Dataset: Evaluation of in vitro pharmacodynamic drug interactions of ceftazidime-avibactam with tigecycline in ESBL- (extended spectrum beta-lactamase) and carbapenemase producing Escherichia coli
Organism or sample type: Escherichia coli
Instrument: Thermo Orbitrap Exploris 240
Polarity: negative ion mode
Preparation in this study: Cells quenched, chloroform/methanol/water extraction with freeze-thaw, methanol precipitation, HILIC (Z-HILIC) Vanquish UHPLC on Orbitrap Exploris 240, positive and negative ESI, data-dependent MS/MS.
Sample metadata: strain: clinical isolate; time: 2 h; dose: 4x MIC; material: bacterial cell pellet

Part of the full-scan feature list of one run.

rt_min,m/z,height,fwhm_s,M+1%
0.85,269.212,1.9e6,4,18
0.85,735.482,5.6e5,4,42
0.85,763.512,5.2e5,5,43
0.85,99.045,3.9e5,4,-
0.85,257.140,3.2e5,4,-
0.85,285.135,3.0e5,6,-
0.85,297.171,2.5e5,3,-
0.85,223.134,2.3e5,4,-
0.85,257.155,2.2e5,3,-
0.85,257.176,1.6e5,4,-
0.85,95.050,1.5e5,3,-
0.85,137.061,1.5e5,3,-
0.85,82.946,1.3e5,6,-
0.86,271.228,1.5e6,3,16
0.86,155.072,9.4e5,4,-
0.86,195.139,8.9e5,3,-
0.86,333.207,7.6e5,4,23
0.86,362.292,7.5e5,3,-
0.86,317.212,7.4e5,4,-
0.86,313.181,7.4e5,3,-
0.86,113.061,6.5e5,5,-
0.86,249.150,6.5e5,3,-
0.86,241.108,5.4e5,2,-
0.86,243.197,5.0e5,3,-
0.86,257.212,4.9e5,3,-
0.86,224.166,4.6e5,3,-
0.86,305.161,4.5e5,4,-
0.86,311.223,4.2e5,4,-
0.86,311.187,4.2e5,2,-
0.86,229.181,4.1e5,3,-
0.86,283.192,3.7e5,3,-
0.86,379.198,3.5e5,4,-
0.86,363.203,3.2e5,4,-
0.86,321.156,3.2e5,3,-
0.86,253.181,2.8e5,4,-
0.86,333.156,2.5e5,4,-
0.86,289.166,2.5e5,4,-
0.86,287.187,2.3e5,6,-
0.86,195.103,2.0e5,3,-
0.86,321.192,1.9e5,5,-
0.86,329.234,1.9e5,4,-
0.86,275.150,1.4e5,2,-
0.86,207.139,1.3e5,2,-
0.86,251.166,1.3e5,3,-
0.87,315.197,1.6e6,3,23
0.87,236.106,1.4e6,2,9
0.87,221.155,9.9e5,2,-
0.87,269.140,7.3e5,3,12
0.87,183.139,7.1e5,4,-
0.87,76.500,6.5e5,2,-
0.87,227.165,5.6e5,3,-
0.87,241.181,5.5e5,3,-
0.87,728.523,5.1e5,10,-
0.87,744.544,4.8e5,8,-
0.87,169.124,3.5e5,4,-
0.87,277.145,3.4e5,3,-
0.87,259.155,3.1e5,7,-
0.87,236.096,3.0e5,2,-
0.87,255.124,2.5e5,4,-
0.87,220.147,2.4e5,2,-
0.87,317.161,2.4e5,7,-
0.87,243.160,2.3e5,2,-
0.87,285.207,2.1e5,7,-
0.87,229.145,2.0e5,3,-
0.87,245.140,1.8e5,2,-
0.87,243.124,1.7e5,4,-
0.87,303.145,1.6e5,4,-
0.87,279.091,1.3e5,3,-
0.88,143.108,1.1e6,3,-
0.88,209.155,8.4e5,4,17
0.88,424.248,7.5e5,2,19
0.88,213.150,6.3e5,3,-
0.88,348.276,5.9e5,2,-
0.88,469.365,4.4e5,2,-
0.88,329.153,4.1e5,4,-
0.88,335.223,3.2e5,4,-
0.88,266.079,2.9e5,8,-
0.88,215.165,2.3e5,3,-
0.88,315.182,2.3e5,4,-
0.88,227.129,2.3e5,6,-
0.88,177.092,2.2e5,5,-
0.88,495.273,1.8e5,2,-
0.88,201.150,1.4e5,2,-
0.88,267.072,1.3e5,3,-
0.88,267.160,1.3e5,2,-
0.88,231.160,1.2e5,2,-
0.88,299.187,1.1e5,2,-
0.89,253.145,1.9e6,2,17
0.89,483.273,1.7e6,2,31
0.89,249.113,6.6e5,2,-
0.89,464.279,6.3e5,2,-
0.89,277.123,3.9e5,7,-
0.89,434.760,3.8e5,4,34
0.89,313.100,3.4e5,7,-
0.89,270.208,3.3e5,4,-
0.89,700.492,3.2e5,8,49
0.89,201.113,3.1e5,3,-
0.89,420.745,3.1e5,3,60
0.89,342.240,2.8e5,5,-
0.89,187.134,2.6e5,2,-
0.89,275.140,2.6e5,2,-
0.89,155.108,2.3e5,3,-
0.89,173.118,2.2e5,2,-
0.89,632.429,2.0e5,6,-
0.89,416.375,1.7e5,2,-
0.89,390.181,1.5e5,5,-
0.89,186.114,1.5e5,4,-
0.89,163.077,1.5e5,4,-
0.89,507.273,1.4e5,2,-
0.89,354.204,1.4e5,6,-
0.89,169.098,1.3e5,7,-
0.89,658.445,1.2e5,4,-
0.89,730.502,7.9e4,7,-
0.90,743.542,2.0e6,10,-
0.90,660.461,1.9e6,9,39
0.90,702.508,1.8e6,9,49
0.90,634.445,4.5e5,6,46
0.90,691.511,3.5e5,8,-
0.90,421.753,2.9e5,3,-
0.90,844.510,2.2e5,4,36
0.90,842.494,1.9e5,4,-
0.90,704.487,1.5e5,7,-
0.90,165.023,1.4e5,12,-
0.90,315.097,1.4e5,6,-
0.90,181.077,1.1e5,6,-
0.90,730.539,1.1e5,8,-
0.90,285.146,9.4e4,4,-
0.90,433.753,9.3e4,4,-
0.90,197.082,8.0e4,5,-
0.91,76.500,1.0e6,8,-
0.91,79.944,4.4e5,6,-
0.91,79.391,3.8e5,6,-
0.91,76.611,3.0e5,9,-
0.91,674.476,3.0e5,9,53
0.91,306.077,2.6e5,5,-
0.91,217.003,2.2e5,6,-
0.91,870.526,1.9e5,4,65
0.91,740.523,1.4e5,6,-
0.91,676.493,1.2e5,7,60
0.91,79.502,1.1e5,9,-
0.91,96.970,1.1e5,6,-
0.91,641.091,8.9e4,7,-
0.91,202.026,7.3e4,7,-
0.92,201.026,5.4e5,6,8
0.92,79.615,2.7e5,7,-
0.92,83.058,2.7e5,5,-
0.92,191.020,2.6e5,6,-
0.92,729.527,2.0e5,8,-
0.92,712.492,2.0e5,9,-
0.92,79.726,8.4e4,7,-
0.92,82.505,8.1e4,9,-
0.93,141.017,1.1e6,8,-
0.93,134.866,1.3e5,11,-
0.93,133.014,1.1e5,6,-
0.93,133.992,1.1e5,27,-
0.94,136.863,1.1e5,7,-
0.94,205.035,8.3e4,4,-
0.95,134.895,8.5e5,8,-
0.95,134.865,1.9e5,13,-
0.95,776.551,9.2e4,6,-
0.96,102.056,1.2e5,17,-
0.97,61.018,2.3e6,5,-
0.97,106.041,1.8e5,5,-
0.97,121.089,8.1e4,34,-
0.99,341.191,7.8e4,9,-
1.00,376.165,3.6e5,12,17
1.00,249.136,2.1e5,15,-
1.00,340.119,1.4e5,12,-
1.00,243.172,1.2e5,9,-
1.01,156.991,2.4e5,30,-
1.03,61.988,1.8e6,7,-
1.04,135.895,1.3e5,19,-
1.06,340.188,4.0e5,12,-
1.06,403.184,1.4e5,9,-
1.06,378.162,1.1e5,9,23
1.08,134.895,1.0e6,12,-
1.08,136.892,3.5e5,18,-
1.09,61.988,1.7e6,3,-
1.12,65.015,3.3e5,5,-
1.14,165.041,7.9e4,35,-
1.15,338.198,7.7e4,10,-
1.16,167.837,3.9e5,11,-
1.17,169.834,3.2e5,11,-
1.18,106.041,1.8e6,2,-
1.18,83.025,5.1e5,10,-
1.19,111.020,2.3e6,3,-
1.20,171.832,1.3e5,11,-
1.22,65.015,6.0e5,4,-
1.23,236.953,8.0e4,9,-
1.24,194.906,4.7e5,6,-
1.24,160.936,1.0e5,11,-
1.24,121.030,8.4e4,5,-
1.25,109.041,1.3e6,2,5
1.25,91.030,1.1e6,2,-
1.25,145.052,9.4e5,2,-
1.25,133.052,8.6e5,2,-
1.25,132.057,6.9e5,2,-
1.25,97.041,6.7e5,2,-
1.25,124.052,5.6e5,2,-
1.25,130.041,5.3e5,2,-
1.25,118.041,5.0e5,2,-
1.25,82.030,2.8e5,2,-
1.25,105.046,2.8e5,3,-
1.25,123.057,2.8e5,2,-
1.25,96.057,2.8e5,3,-
1.25,136.052,2.7e5,2,-
1.25,138.067,2.6e5,2,-
1.25,150.067,2.5e5,3,-
1.25,148.052,2.4e5,2,-
1.25,66.010,2.2e5,3,-
1.25,134.073,1.8e5,4,-
1.25,107.025,1.7e5,5,-
1.25,81.046,1.1e5,6,-
1.26,110.036,1.6e5,6,-
1.26,173.958,1.3e5,8,-
1.26,146.966,1.1e5,8,-
1.26,76.970,7.3e4,14,-
1.27,172.958,1.2e6,11,-
1.27,196.995,4.9e5,14,-
1.27,76.500,2.9e5,6,-
1.27,100.934,2.9e5,18,-
1.27,253.111,2.0e5,4,-
1.27,239.126,1.8e5,4,-
1.27,166.984,1.3e5,15,-
1.27,691.500,9.3e4,4,-
1.27,79.615,9.1e4,7,-
1.27,338.964,8.1e4,8,-
1.28,154.948,3.5e5,10,-
1.28,293.180,2.4e5,7,-
1.28,89.024,2.4e5,37,-
1.28,328.169,2.0e5,17,26
1.28,208.935,1.9e5,8,-
1.28,130.944,1.8e5,17,-
1.28,770.495,1.3e5,13,40
1.28,704.514,1.1e5,18,-
1.28,79.391,8.9e4,8,-
1.28,210.932,8.3e4,11,-
1.28,363.185,8.2e4,4,-
1.28,676.492,7.7e4,15,-
1.28,798.526,7.6e4,11,-
1.28,796.511,7.2e4,14,-
1.30,107.036,1.2e6,3,-
1.30,256.961,9.8e5,14,-
1.30,265.148,8.6e5,22,14
1.30,92.026,5.8e5,3,-
1.30,131.036,3.9e5,3,-
1.30,66.010,3.7e5,3,-
1.30,122.036,3.1e5,3,-
1.30,65.999,2.9e5,3,-
1.30,90.010,2.6e5,3,-
1.30,67.030,2.6e5,5,-
1.30,353.201,1.7e5,21,-
1.30,257.961,1.6e5,14,-
1.30,108.020,1.6e5,3,-
1.30,116.026,1.6e5,3,-
1.30,316.982,1.1e5,13,-
1.30,119.036,1.0e5,8,-
1.30,134.060,9.4e4,6,-
1.30,174.955,8.0e4,11,-
1.30,327.191,7.8e4,10,-
1.30,137.036,7.5e4,5,-
1.30,146.036,7.5e4,6,-
1.31,232.925,1.4e6,13,-
1.31,292.892,6.7e5,12,-
1.31,352.214,3.2e5,39,34
1.31,233.924,2.3e5,12,-
1.31,292.946,2.1e5,10,-
1.31,249.150,1.4e5,8,-
1.31,298.130,1.4e5,24,-
1.31,221.031,1.4e5,13,-
1.31,311.902,1.2e5,8,-
1.31,280.998,1.2e5,16,-
1.31,374.895,1.0e5,17,-
1.31,258.958,1.0e5,13,-
1.31,317.212,9.6e4,8,-
1.31,294.889,9.0e4,17,-
1.31,712.491,7.9e4,16,-
1.31,299.008,7.8e4,14,-
1.31,434.862,7.4e4,8,-
1.32,310.902,5.3e5,13,-
1.32,94.981,5.3e5,21,-
1.32,351.221,3.2e5,14,20
1.32,309.175,2.7e5,11,16
1.32,379.253,1.6e5,19,-
1.32,235.122,1.4e5,41,-
1.32,314.928,1.2e5,13,-
1.32,397.227,1.2e5,20,-
1.32,316.928,7.4e4,8,-
1.33,166.055,2.6e5,22,-
1.33,293.891,1.3e5,12,-
1.33,121.029,1.1e5,6,-
1.34,119.017,8.1e5,19,-
1.34,179.038,4.7e5,23,-
1.34,334.939,2.3e5,13,-
1.34,216.089,2.2e5,8,-
1.34,234.922,1.6e5,13,-
1.34,201.078,1.4e5,4,-
1.34,420.745,1.0e5,14,-
1.34,312.899,8.2e4,13,-
1.35,157.124,1.2e6,13,-
1.36,183.139,7.3e4,7,-
1.38,117.020,1.6e5,3,-
1.38,341.196,1.3e5,9,-
1.38,74.025,1.1e5,15,-
1.38,193.023,9.3e4,16,-
1.38,268.132,9.2e4,6,-
1.38,159.031,8.5e4,7,-
1.38,292.132,7.6e4,5,-
1.38,240.089,7.3e4,6,-
1.39,145.052,2.1e6,2,-
1.39,107.045,2.0e6,2,-
1.39,131.036,1.4e6,3,-
1.39,91.030,1.4e6,2,-
1.39,92.026,1.3e6,2,-
1.39,133.052,1.1e6,2,-
1.39,130.041,1.1e6,2,-
1.39,109.041,1.1e6,3,-
1.39,118.041,9.3e5,2,-
1.39,132.057,8.5e5,2,-
1.39,120.057,7.9e5,2,-
1.39,163.063,7.2e5,4,12
1.39,124.052,7.1e5,3,-
1.39,90.010,6.8e5,3,-
1.39,68.014,6.6e5,2,-
1.39,121.052,6.6e5,4,-
1.39,65.999,6.0e5,2,-
1.39,116.026,6.0e5,3,-
1.39,159.068,5.9e5,4,-
1.39,99.020,5.6e5,2,-
1.39,147.068,5.4e5,3,-
1.39,104.026,5.3e5,2,-
1.39,66.010,4.9e5,3,-
1.39,122.036,4.8e5,2,-
1.39,67.030,4.4e5,2,-
1.39,148.052,3.9e5,2,-
1.39,134.036,3.8e5,2,-
1.39,97.041,3.7e5,2,-
1.39,69.010,3.6e5,2,-
1.39,82.030,3.5e5,2,-
1.39,185.155,3.4e5,22,-
1.39,136.052,3.3e5,3,-
1.39,105.046,3.2e5,3,-
1.39,106.044,3.0e5,3,-
1.39,144.057,2.7e5,2,-
1.39,95.025,2.4e5,3,-
1.39,79.030,2.3e5,3,-
1.39,123.057,2.3e5,2,-
1.39,110.036,2.3e5,3,-
1.39,96.057,2.3e5,3,-
1.39,138.067,2.2e5,4,-
1.39,150.067,2.0e5,5,-
1.39,106.056,2.0e5,3,-
1.39,93.010,1.8e5,2,-
1.39,149.047,1.8e5,3,-
1.39,106.026,1.7e5,4,-
1.39,225.111,1.6e5,4,-
1.39,135.068,1.6e5,3,-
1.39,120.020,1.6e5,3,-
1.39,239.096,1.5e5,4,-
1.39,674.468,1.5e5,9,-
1.39,134.073,1.5e5,4,-
1.39,108.057,1.2e5,5,-
1.39,142.041,1.1e5,4,-
1.39,241.085,1.1e5,8,-
1.39,227.165,8.1e4,13,-
1.40,315.197,1.9e5,10,-
1.40,319.232,8.6e4,11,-
1.41,87.009,1.1e5,20,-
1.41,162.983,1.1e5,9,-
1.41,245.029,8.5e4,12,-
1.41,337.185,8.5e4,9,-
1.42,210.079,3.3e5,7,-
1.42,173.084,3.2e5,7,-
1.42,189.078,2.8e5,16,-
1.42,177.078,2.5e5,7,-
1.42,155.108,2.0e5,4,-
1.42,162.068,1.9e5,8,-
1.42,204.089,1.6e5,7,-
1.42,299.259,1.5e5,11,-
1.42,713.996,1.4e5,12,-
1.42,228.089,1.3e5,14,-
1.42,194.974,1.2e5,8,-
1.42,197.083,8.5e4,8,-
1.43,701.493,3.0e5,22,-
1.43,169.124,2.0e5,3,-
1.43,263.129,1.2e5,4,-
1.43,254.116,1.2e5,9,-
1.43,253.121,1.1e5,13,-
1.43,114.934,9.7e4,18,-
1.43,315.254,8.9e4,7,-
1.43,265.121,8.6e4,8,-
1.44,305.216,2.4e5,14,-
1.44,323.169,1.5e5,7,-
1.44,307.159,1.3e5,7,-
1.44,111.018,9.1e4,13,-
1.44,61.995,8.1e4,19,-
1.45,116.929,1.7e6,21,-
1.45,201.113,6.8e5,3,-
1.45,309.153,1.7e5,9,-
1.45,156.002,1.5e5,20,-
